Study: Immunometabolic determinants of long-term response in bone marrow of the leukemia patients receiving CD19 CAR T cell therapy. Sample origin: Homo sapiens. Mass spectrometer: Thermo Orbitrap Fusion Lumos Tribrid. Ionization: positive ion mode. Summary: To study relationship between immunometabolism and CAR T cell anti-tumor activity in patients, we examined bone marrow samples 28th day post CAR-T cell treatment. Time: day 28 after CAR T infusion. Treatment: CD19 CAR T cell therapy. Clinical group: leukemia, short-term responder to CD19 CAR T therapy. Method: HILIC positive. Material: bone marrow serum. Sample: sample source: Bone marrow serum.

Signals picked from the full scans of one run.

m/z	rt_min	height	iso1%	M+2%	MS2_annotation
449.3625	1.03	4.2e6	-	-
295.2270	1.03	4.0e6	-	-
109.1011	1.03	4.0e6	-	-
467.3728	1.03	3.8e6	-	-
261.2214	1.03	3.7e6	-	-
380.0987	1.03	2.9e6	-	-
115.0754	1.03	2.8e6	-	-
433.3675	1.03	2.5e6	-	-
189.1638	1.03	2.5e6	-	-
179.1431	1.03	2.4e6	-	-
495.4042	1.03	2.2e6	-	-
431.3518	1.03	2.2e6	-	-
133.1012	1.03	2.0e6	-	-
253.2162	1.03	1.9e6	-	-
384.2955	1.04	2.5e7	20	-
309.2273	1.04	1.9e7	-	-	C15H33O6+
367.2688	1.04	1.6e7	-	-
251.1853	1.04	1.0e7	-	-
521.4197	1.04	6.2e6	-	-
428.3215	1.04	5.8e6	-	-
178.2875	1.04	3.8e6	-	-
758.5688	1.05	1.1e8	45	30	PC 34:2, C42H80NO8P [M+H]+
782.5687	1.05	7.1e7	46	-
784.5830	1.05	4.5e7	41	-
786.5991	1.05	3.1e7	47	16	PC 36:2, C44H84NO8P [M+H]+
226.0788	1.05	2.6e7	-	-
780.5530	1.05	7.6e6	41	-
400.2908	1.05	2.5e6	-	-
768.5889	1.06	5.7e6	-	-
235.1809	1.07	6.4e9	15	1	C14H23N2O+
86.0963	1.07	8.8e7	5	-
236.1945	1.08	4.1e6	-	-
257.1622	1.08	3.6e6	-	-	C14H22N2NaO+
202.2165	1.08	2.2e6	-	-
74.0599	1.09	4.9e6	-	-
703.5739	1.10	6.8e6	-	-
701.5589	1.10	4.4e6	58	-	C39H78N2O6P+
675.5433	1.11	2.3e6	51	-	C37H75N2O6P [M+H]+
75.0440	1.12	6.0e6	-	-
178.2904	1.14	3.5e6	-	-
426.3579	1.15	3.1e6	27	-	C25H48NO4+
134.0600	1.16	3.1e6	-	-
122.0962	1.17	2.2e6	-	-	C8H12N+
74.0600	1.18	8.3e6	3	-
125.0508	1.18	2.6e6	-	-
524.3708	1.19	1.1e7	30	6	LPC 18:0, C26H54NO7P [M+H]+
224.0631	1.19	1.1e7	10	-
126.0912	1.19	7.9e6	-	-	C7H12NO+
522.3553	1.19	3.7e6	30	-	LPC 18:1, C26H52NO7P [M+H]+
126.0587	1.19	2.4e6	-	-
366.1171	1.20	3.8e7	16	1
83.0603	1.20	2.3e6	-	-
83.0603	1.23	2.5e6	-	-	C4H7N2+
100.0756	1.28	2.0e6	-	-
124.0869	1.28	1.9e6	-	-
299.1393	1.30	4.0e7	17	2	C17H19N2O3+
585.2703	1.30	2.0e7	36	7
283.1078	1.30	5.5e6	13	-	C16H15N2O3+
584.2628	1.30	5.2e6	-	-
137.0709	1.30	3.2e6	-	-	C7H9N2O+
581.2394	1.30	2.5e6	49	18
83.0603	1.31	2.5e6	-	-	C4H7N2+
317.2688	1.33	3.1e6	21	-	C18H37O4+
124.0868	1.34	3.5e6	-	-
122.0963	1.35	7.3e6	-	-	C8H12N+
614.5353	1.35	2.6e6	37	-
281.2475	1.36	1.9e7	20	2	C18H33O2+
279.2319	1.36	1.5e7	20	-	C18H31O2+
299.2583	1.36	1.5e7	21	-	C18H35O3+
126.0913	1.36	9.9e6	-	-	C7H12NO+
469.3887	1.36	7.5e6	29	-	C28H53O5+
263.2371	1.36	7.0e6	18	-	C18H31O+
577.4825	1.36	6.4e6	37	-	C36H65O5+
253.2526	1.36	3.8e6	-	-	C17H33O+
595.4932	1.36	3.4e6	44	-	C36H67O6+
579.4977	1.36	3.2e6	34	10
559.4723	1.36	2.8e6	33	-	C36H63O4+
245.2265	1.36	2.8e6	18	-
575.4669	1.36	2.7e6	-	-	C36H63O5+
95.0855	1.36	2.5e6	-	-
277.2163	1.36	2.5e6	21	-
597.5087	1.36	2.4e6	38	12
612.5196	1.36	2.2e6	36	-
91.0542	1.36	2.2e6	-	-
435.3470	1.36	2.1e6	29	-
467.3729	1.36	2.0e6	36	-
561.4874	1.36	1.9e6	-	-
297.2427	1.37	4.5e6	19	-
251.2006	1.37	2.2e6	24	-
399.2507	1.37	2.1e6	23	-	C18H40O7P+
207.1743	1.37	2.1e6	15	-
118.0651	1.37	2.1e6	-	-
405.3728	1.38	1.9e6	35	-	C27H49O2+
264.1595	1.38	6.6e7	15	1	C15H22NO3+
278.1387	1.38	2.6e6	-	-	C15H20NO4+
521.4199	1.39	9.0e6	34	-
503.4094	1.39	2.2e6	29	-
532.2514	1.39	2.1e6	-	-
391.3572	1.39	2.1e6	-	-
149.0961	1.39	1.8e6	13	-	C10H13O+
